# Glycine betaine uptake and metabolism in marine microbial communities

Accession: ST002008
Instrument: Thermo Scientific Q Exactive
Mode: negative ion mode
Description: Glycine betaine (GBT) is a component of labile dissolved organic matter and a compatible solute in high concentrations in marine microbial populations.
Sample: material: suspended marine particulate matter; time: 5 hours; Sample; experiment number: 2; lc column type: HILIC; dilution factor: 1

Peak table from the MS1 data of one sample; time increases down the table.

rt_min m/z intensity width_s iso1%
0.05 60.104 7.3e4 5 -
0.08 159.067 5.7e5 5 -
0.08 115.003 5.6e5 7 -
0.08 165.019 5.5e5 6 -
0.08 72.008 5.2e5 46 -
0.08 96.008 5.1e5 4 -
0.08 88.003 4.9e5 4 -
0.08 82.960 4.7e5 4 -
0.08 100.039 4.5e5 53 -
0.08 114.019 4.4e5 6 -
0.08 87.008 4.4e5 6 -
0.08 72.992 4.4e5 8 -
0.08 69.008 4.2e5 6 -
0.08 74.023 3.5e5 3 -
0.08 100.003 2.5e5 11 -
0.08 101.023 1.2e5 4 -
0.08 112.003 1.1e5 5 -
0.08 154.062 8.6e4 3 -
0.08 129.018 8.4e4 4 -
0.08 68.995 7.8e4 3 -
0.08 112.014 5.4e4 5 -
0.10 73.016 4.3e5 3 -
0.12 138.909 4.9e5 18 -
0.12 166.957 1.5e5 12 -
0.13 118.917 5.0e5 7 -
0.13 112.984 2.3e5 13 -
0.15 214.081 3.4e5 12 -
0.15 256.846 2.8e5 14 -
0.15 156.920 1.6e5 34 -
0.16 80.011 2.9e5 28 -
0.16 350.839 1.4e5 18 -
0.16 115.039 1.3e5 14 -
0.16 146.024 1.1e5 11 -
0.18 73.028 6.4e5 52 -
0.18 92.024 5.5e5 6 -
0.18 61.998 2.4e5 7 -
0.18 99.019 2.2e5 11 -
0.18 138.019 1.8e5 17 -
0.18 92.049 1.0e5 9 -
0.20 117.018 4.3e5 15 -
0.20 121.028 2.9e5 33 -
0.20 112.998 2.7e5 11 -
0.21 63.999 1.6e5 14 -
0.23 228.146 2.0e5 4 -
0.23 146.965 1.1e5 4 -
0.25 178.902 3.1e5 47 -
0.25 244.875 3.0e5 36 -
0.25 284.867 2.3e5 21 -
0.28 60.870 5.7e5 5 -
0.28 195.905 1.2e5 11 -
0.31 154.087 1.0e5 13 -
0.32 228.140 2.1e5 6 -
0.32 294.904 1.8e5 21 -
0.34 334.896 1.7e5 30 -
0.36 60.980 4.8e5 6 -
0.36 61.004 3.0e5 19 -
0.36 249.970 2.3e5 20 -
0.36 95.024 1.3e5 5 -
0.36 111.055 1.3e5 8 -
0.38 194.905 6.0e5 39 -
0.38 61.027 3.2e5 27 -
0.41 129.091 1.5e5 29 -
0.44 193.050 1.7e5 22 -
0.44 214.077 1.2e5 19 -
0.45 138.019 1.2e5 12 -
0.45 88.003 1.1e5 8 -
0.47 130.040 4.2e5 12 -
0.47 133.051 4.0e5 5 -
0.47 136.051 4.0e5 5 -
0.47 157.051 3.9e5 10 -
0.47 163.062 3.5e5 13 -
0.47 186.078 2.7e5 9 -
0.47 124.051 2.7e5 5 -
0.47 147.067 2.5e5 13 -
0.47 61.005 1.8e5 5 -
0.47 146.965 1.6e5 8 -
0.47 165.019 1.2e5 12 -
0.47 195.905 8.5e4 10 -
0.49 60.979 2.2e5 33 -
0.49 146.024 1.2e5 9 -
0.50 239.140 1.1e5 7 -
0.58 111.055 2.0e5 4 -
0.61 132.056 6.1e5 6 -
0.61 133.051 1.8e5 4 -
0.63 63.999 1.4e5 11 -
0.63 128.034 1.0e5 14 -
0.65 61.017 2.8e5 37 -
0.65 60.974 1.5e5 17 -
0.65 311.169 1.5e5 42 -
0.68 228.117 1.8e5 7 -
0.68 166.957 1.2e5 19 -
0.68 89.023 1.0e5 10 -
0.71 81.045 6.7e5 4 -
0.71 105.045 6.4e5 7 -
0.71 111.055 6.3e5 3 -
0.71 82.029 6.3e5 5 -
0.71 171.067 6.3e5 6 -
0.71 123.055 6.1e5 7 -
0.71 134.035 6.0e5 8 -
0.71 99.019 4.7e5 7 -
